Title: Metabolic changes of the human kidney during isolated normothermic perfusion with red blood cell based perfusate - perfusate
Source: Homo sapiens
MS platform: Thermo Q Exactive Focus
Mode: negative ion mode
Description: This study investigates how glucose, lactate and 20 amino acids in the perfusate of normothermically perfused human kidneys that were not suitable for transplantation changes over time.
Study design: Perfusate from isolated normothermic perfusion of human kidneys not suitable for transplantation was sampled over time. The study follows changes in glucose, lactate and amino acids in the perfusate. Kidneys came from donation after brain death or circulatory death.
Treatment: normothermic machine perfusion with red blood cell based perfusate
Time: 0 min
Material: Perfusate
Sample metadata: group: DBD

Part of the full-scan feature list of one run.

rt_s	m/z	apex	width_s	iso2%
521	71.014	4.2e4	21	-
522	129.019	9.8e4	30	-
522	348.040	4.8e4	27	-
522	180.957	3.0e4	65	-
523	270.034	7.3e4	8	-
523	153.992	4.6e4	227	-
523	187.051	3.3e4	69	-
523	171.947	3.2e4	32	-
523	213.004	3.0e4	87	-
523	384.970	2.9e4	20	-
523	248.052	3.7e4	6	-
525	125.900	3.2e4	6	-
526	119.070	3.3e4	7	-
527	140.986	9.0e4	32	-
528	140.986	8.9e4	2	-
528	119.001	3.6e4	9	-
529	186.017	3.1e4	24	-
530	125.900	3.1e4	6	-
530	201.113	4.6e4	16	-
532	123.027	3.4e4	57	-
533	230.017	2.9e4	29	-
534	203.082	2.5e5	15	-
535	362.016	3.4e4	16	-
536	310.114	1.4e5	13	-
536	227.960	9.9e4	12	-
536	308.098	6.9e4	12	-
537	217.854	5.3e4	27	-
537	216.853	2.4e5	26	-
539	176.983	7.3e4	95	-
540	119.070	3.4e4	10	-
540	119.001	3.0e4	4	-
540	140.986	9.7e4	2	-
540	306.130	2.9e4	41	-
542	140.986	9.2e4	2	-
542	359.095	3.6e4	22	-
542	154.965	2.0e5	12	-
543	169.834	4.3e4	16	-
544	148.044	3.5e4	18	-
545	216.880	3.5e4	17	-
545	244.897	3.6e4	25	-
